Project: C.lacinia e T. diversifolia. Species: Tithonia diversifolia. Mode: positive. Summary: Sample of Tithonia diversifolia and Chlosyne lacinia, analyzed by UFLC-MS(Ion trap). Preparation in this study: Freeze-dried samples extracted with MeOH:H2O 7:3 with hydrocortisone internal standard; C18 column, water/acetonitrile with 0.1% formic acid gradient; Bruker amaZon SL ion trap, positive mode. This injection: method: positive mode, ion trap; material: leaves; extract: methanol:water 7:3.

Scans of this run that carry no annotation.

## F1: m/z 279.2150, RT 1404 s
149.1619	36
201.1366	17
205.1043	14
219.1152	100
243.2002	6

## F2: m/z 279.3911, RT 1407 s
149.1174	33
201.0721	18
205.1406	11
215.2075	4
219.1083	100

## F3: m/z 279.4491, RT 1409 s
149.1353	47
201.1742	11
205.0887	15
219.1414	100

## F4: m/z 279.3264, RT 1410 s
149.1208	37
201.1299	25
205.1532	11
219.1524	100
223.1289	6

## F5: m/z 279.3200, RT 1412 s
149.1038	31
167.1654	6
201.1498	4
205.1282	17
219.1144	100
243.2423	4
261.1949	4

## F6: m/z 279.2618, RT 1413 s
149.1129	50
173.1519	6
201.0695	16
205.1296	30
219.1390	100
243.1575	9
261.2008	5

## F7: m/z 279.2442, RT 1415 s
149.1467	39
201.1063	15
205.1511	7
219.1391	100
261.1719	5

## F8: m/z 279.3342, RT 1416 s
149.1385	42
201.1892	14
205.0940	35
219.1395	100
261.1171	5

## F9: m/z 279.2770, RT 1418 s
149.1318	31
167.0308	7
187.1792	5
197.1480	4
201.0979	29
205.1315	43
219.0975	100

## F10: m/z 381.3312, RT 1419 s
181.1438	31
187.2016	23
197.1446	19
199.1905	29
215.1662	72
225.1627	37
243.1799	100
261.1949	76
275.2344	34
363.3442	44

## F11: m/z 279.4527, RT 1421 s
149.1382	72
201.1479	40
205.1100	15
219.1190	100
261.0983	6

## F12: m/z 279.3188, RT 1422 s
149.1208	86
201.1105	17
205.1254	45
219.1444	100
261.2365	4

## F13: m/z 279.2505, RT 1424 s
149.0939	75
196.2420	5
201.0565	10
205.1185	58
219.1239	100
223.1351	11

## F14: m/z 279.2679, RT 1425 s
149.1529	64
201.0786	18
205.1058	32
219.1271	100

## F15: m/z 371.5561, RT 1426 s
147.1423	10
299.3641	15
317.3494	24
335.4073	37
353.3543	100

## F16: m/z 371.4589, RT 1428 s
147.1677	4
181.2242	5
237.2313	6
259.3054	8
293.3618	65
299.3683	13
317.3597	28
335.3920	41
353.3797	100

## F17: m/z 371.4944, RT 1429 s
129.1557	15
147.1579	11
205.2532	4
259.3219	8
293.3425	39
299.3501	21
317.3810	19
335.3407	32
353.3779	100

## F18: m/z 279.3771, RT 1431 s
149.1284	100
201.1119	19
205.1856	34
219.1465	100
222.1735	11
223.1964	6
224.9918	5

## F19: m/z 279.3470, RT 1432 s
145.1167	5
149.1347	66
167.0951	7
201.1696	19
204.8239	7
205.1405	19
219.1375	100

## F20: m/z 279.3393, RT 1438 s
149.1264	95
191.1843	5
201.0954	19
205.1330	30
219.1523	100
223.1795	4

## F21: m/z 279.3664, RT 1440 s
149.1112	65
201.0837	13
205.1619	45
219.1167	100
223.1405	7

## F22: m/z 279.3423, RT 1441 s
149.1325	75
201.0586	19
205.0718	28
219.1198	100
243.0858	4

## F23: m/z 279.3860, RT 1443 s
149.1339	52
201.1387	11
205.1020	35
219.1373	100

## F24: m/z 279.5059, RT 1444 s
149.1401	31
201.1143	36
205.1632	25
219.1958	100
261.2474	10

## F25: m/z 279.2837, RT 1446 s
149.1195	52
201.1250	15
205.0057	27
205.1772	10
219.1005	100

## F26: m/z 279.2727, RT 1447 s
149.1159	57
201.1404	22
205.1422	32
219.1039	100
261.2192	4

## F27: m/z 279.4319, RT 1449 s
149.1254	83
183.1793	5
201.1102	6
205.1546	32
219.1192	100
261.2418	5

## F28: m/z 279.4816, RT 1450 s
149.1277	66
201.1255	23
205.0832	13
219.1282	100

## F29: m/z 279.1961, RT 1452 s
149.1292	45
201.1080	25
205.1523	38
219.1171	100

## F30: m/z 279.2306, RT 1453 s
149.0891	39
201.0738	24
205.1195	17
219.1334	100

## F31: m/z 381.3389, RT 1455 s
181.1837	27
187.1867	20
197.2035	25
199.2091	17
215.1543	58
225.1766	25
243.1976	100
261.2345	64
275.2472	20
293.2357	20

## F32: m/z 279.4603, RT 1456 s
149.1936	33
191.2285	4
201.0893	11
205.1456	27
217.1796	4
219.1558	100
261.1407	5

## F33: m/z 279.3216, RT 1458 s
149.1192	40
201.1333	25
202.1168	5
204.8066	4
205.1564	24
219.1418	100

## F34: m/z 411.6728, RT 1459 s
207.2270	6
295.2044	7
323.3654	6
347.3921	20
375.4260	11
393.3925	100

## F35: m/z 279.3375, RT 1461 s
149.1390	35
201.1732	24
205.0736	17
219.1604	100
223.1202	4

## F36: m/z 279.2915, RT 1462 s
149.0811	57
153.1170	5
201.1033	23
205.1869	25
218.2732	8
219.1329	100

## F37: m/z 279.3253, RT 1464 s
149.1143	49
201.1347	11
205.1010	7
219.1413	100
266.8981	6

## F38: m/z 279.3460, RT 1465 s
149.1203	57
201.0920	17
205.1341	25
219.1319	100
223.1695	11
243.1991	6
260.8144	4
261.2110	5

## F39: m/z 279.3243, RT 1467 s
149.1280	34
201.1190	25
205.1584	27
219.1477	100

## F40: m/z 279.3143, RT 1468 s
149.1006	48
201.1288	5
205.1332	27
219.1453	100

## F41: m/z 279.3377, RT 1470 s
149.1391	40
167.1122	4
201.0898	15
205.1824	23
219.1461	100

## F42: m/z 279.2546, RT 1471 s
149.1348	60
201.1164	19
205.0760	13
219.1402	100
223.1928	5
261.1862	4

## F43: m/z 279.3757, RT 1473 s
149.0979	39
201.1021	9
205.1849	27
219.1038	100
261.1848	6

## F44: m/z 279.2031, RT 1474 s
149.1176	61
167.0547	6
201.0643	16
205.1202	33
215.2260	10
219.1160	100
223.1632	8
242.0856	6
261.1902	15

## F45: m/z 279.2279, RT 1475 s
149.1071	24
201.1383	18
204.8559	4
205.1400	16
219.1501	100
261.2213	5

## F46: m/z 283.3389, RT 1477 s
195.2234	4
213.2581	8
265.3176	100

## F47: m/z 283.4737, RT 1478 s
167.2143	5
177.2168	9
181.1862	5
185.1826	7
199.2054	5
227.2618	5
265.3328	100

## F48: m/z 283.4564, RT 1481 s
129.1676	5
149.1824	9
153.1891	4
157.2027	8
167.2170	6
177.2262	10
195.1961	7
209.2598	9
247.2997	69
265.3248	100

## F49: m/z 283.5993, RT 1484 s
157.1905	5
167.2165	6
177.2157	16
181.2281	8
195.2424	7
227.2554	8
265.3149	100

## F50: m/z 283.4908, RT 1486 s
151.1892	4
171.1603	4
205.1881	6
265.2993	100

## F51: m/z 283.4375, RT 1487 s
128.9599	6
141.0808	13
165.1793	68
177.1730	97
185.2011	100
186.0344	8
193.2420	20
223.2732	13
227.2772	47
241.2108	16

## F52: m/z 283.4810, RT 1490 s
93.0857	48
139.1796	32
153.2024	100
157.1855	61
171.1859	77
181.2075	59
199.2055	38
207.2418	24
213.2084	88
227.2228	88

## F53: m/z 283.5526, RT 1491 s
163.1968	7
177.1870	8
191.2395	16
195.2435	14
199.1912	8
213.2070	11
227.2269	5
265.3161	100

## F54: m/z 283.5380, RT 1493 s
121.1410	38
155.2009	17
163.1429	45
165.1652	48
171.1617	54
191.2067	100
195.1995	39
213.2047	15
223.2423	17
262.8357	23

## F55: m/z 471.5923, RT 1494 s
161.1772	22
177.1616	47
193.1437	74
207.1489	18
215.1238	20
337.1896	20
369.2033	100

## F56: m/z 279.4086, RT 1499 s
121.1559	6
149.1591	75
201.0975	29
205.1624	26
215.1171	5
219.1168	100

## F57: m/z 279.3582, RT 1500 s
149.1273	53
175.1169	8
201.0910	16
205.1602	25
219.0913	100
261.2001	6

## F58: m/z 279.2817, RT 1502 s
149.1196	28
201.2170	14
205.1375	25
219.1095	100
261.2422	5

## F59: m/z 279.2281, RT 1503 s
149.0872	35
201.1305	19
205.1255	25
219.1354	100
220.1169	7
223.1822	5
251.2731	8

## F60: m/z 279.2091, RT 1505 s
149.1188	68
167.1637	5
201.1135	13
205.0495	16
205.2587	5
219.0987	100
221.1793	5

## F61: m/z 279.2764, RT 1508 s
118.0857	5
149.1119	50
197.1796	4
201.1382	15
205.0940	17
215.1385	9
219.1234	100

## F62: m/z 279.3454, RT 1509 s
149.1097	49
165.1170	5
201.0998	29
205.1881	29
219.1244	100

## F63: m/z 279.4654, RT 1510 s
149.1309	41
201.1218	25
205.0105	14
205.2056	6
219.1375	100
251.1767	5

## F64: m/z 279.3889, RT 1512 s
149.1555	42
201.0594	10
201.2583	8
205.1483	15
219.1286	100

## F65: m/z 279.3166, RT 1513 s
149.1094	50
201.1077	9
205.1227	19
209.2364	5
219.1437	100
237.1170	6
261.2692	6

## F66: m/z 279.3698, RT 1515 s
149.1442	32
183.1170	8
189.2417	4
201.1230	25
205.1284	17
219.1289	100

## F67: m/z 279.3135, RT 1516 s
149.1104	49
201.1198	19
205.1050	22
219.1273	100
243.1915	4

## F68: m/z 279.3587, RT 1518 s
149.1352	30
201.1586	22
205.1503	17
219.1163	100

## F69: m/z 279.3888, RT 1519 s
149.1272	58
201.1178	11
205.1410	30
219.1379	100
233.2108	6

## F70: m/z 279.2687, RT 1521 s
149.1075	32
201.2037	13
204.9762	18
219.1446	100

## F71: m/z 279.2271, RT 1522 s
149.1212	75
201.2122	9
201.8046	4
205.0945	27
219.1675	100
223.1385	8
238.0232	6
261.1801	7

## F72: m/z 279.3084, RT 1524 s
149.1164	44
167.1242	8
201.1392	30
205.1645	24
219.1044	100
223.1277	5

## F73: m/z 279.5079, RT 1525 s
149.1246	36
201.1270	12
205.1448	22
219.1270	100

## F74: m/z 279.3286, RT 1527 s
149.1052	34
201.1164	20
205.1333	43
215.1794	9
219.1090	100

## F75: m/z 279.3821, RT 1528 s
149.1139	25
185.1171	4
201.1124	18
205.0991	11
219.1386	100

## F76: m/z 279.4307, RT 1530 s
149.1390	38
167.0542	4
201.1400	26
205.1300	24
219.1044	100
223.1755	5
243.1429	5

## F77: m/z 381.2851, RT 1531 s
171.1866	16
173.1999	22
181.1680	39
187.1531	16
197.1687	51
201.1904	26
215.1832	55
225.1958	36
243.1783	100
261.2170	56

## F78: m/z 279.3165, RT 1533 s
149.1333	34
173.1587	4
201.1300	13
205.2054	9
219.0750	100
219.2689	9

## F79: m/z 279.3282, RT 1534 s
149.1471	35
201.1111	11
205.1989	5
219.1349	100
233.2107	6

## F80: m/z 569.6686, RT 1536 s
165.2091	21
169.1778	22
187.1765	21
197.2302	25
203.1844	25
215.1664	43
243.2369	38
261.1998	100
349.1953	24
463.3420	27

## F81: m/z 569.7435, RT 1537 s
163.1888	18
171.1912	17
173.1931	16
187.2278	16
215.1766	35
225.1740	34
243.1495	47
261.1672	100
331.2624	15
463.3160	19

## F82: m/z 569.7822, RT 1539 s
165.1630	13
197.2184	22
199.2087	12
201.1132	13
215.2008	22
217.2720	18
225.1702	18
243.1767	52
261.2463	100
463.4123	20

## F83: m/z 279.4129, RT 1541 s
149.1447	49
177.1793	5
201.1060	16
205.1223	23
219.1511	100

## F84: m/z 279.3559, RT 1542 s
149.1324	57
201.1662	17
204.9641	6
205.2048	11
219.0992	100
219.1998	11

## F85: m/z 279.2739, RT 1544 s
149.1265	34
173.0377	5
191.2379	8
201.1080	16
204.8656	12
205.1507	24
219.1159	100

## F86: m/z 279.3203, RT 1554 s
149.1045	54
197.1795	5
201.1639	25
204.9499	17
205.2069	25
219.1349	100
251.3045	5
259.0855	4

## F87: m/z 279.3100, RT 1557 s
149.1222	39
201.0893	14
205.1792	8
219.1487	100
222.1794	6
243.1756	7

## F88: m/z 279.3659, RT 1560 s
149.1406	48
201.1173	12
205.1677	35
219.1360	100

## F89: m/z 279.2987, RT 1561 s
149.1471	56
201.1303	34
205.1452	31
215.1330	9
219.1555	100
220.0544	5
225.1483	4
261.2422	4

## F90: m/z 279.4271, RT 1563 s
149.1032	40
201.1106	11
205.1276	20
219.1344	100

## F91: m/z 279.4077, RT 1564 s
149.0949	43
201.1290	18
205.1284	19
219.1060	100
225.2159	8

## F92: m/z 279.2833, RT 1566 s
149.1027	36
161.0855	5
201.1738	33
204.9978	25
205.1751	8
219.1314	100
236.2107	7
261.2215	13

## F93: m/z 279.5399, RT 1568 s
149.0797	28
201.1154	24
205.1081	30
219.1218	100
261.1210	6

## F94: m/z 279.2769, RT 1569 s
149.1320	38
201.1117	22
205.1275	28
219.1292	100

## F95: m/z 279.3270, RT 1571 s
121.1089	6
149.1622	47
201.0998	6
204.9583	11
205.1696	6
219.1102	100

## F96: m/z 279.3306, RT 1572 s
149.1168	44
201.0674	7
205.1597	32
219.1394	100
223.2157	7
241.3043	6

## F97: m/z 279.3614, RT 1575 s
149.1155	44
201.1358	18
205.1399	14
219.1370	100
243.1600	6

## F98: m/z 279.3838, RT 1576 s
149.1208	30
191.2108	4
201.0785	12
205.2183	20
219.1490	100

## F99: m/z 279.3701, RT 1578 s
149.0956	32
205.1329	18
219.1190	100

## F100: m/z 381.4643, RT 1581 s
181.1947	24
197.1697	23
199.2383	19
215.2346	58
221.1357	14
225.1668	20
243.1754	81
261.2269	100
363.3046	18
364.4004	18
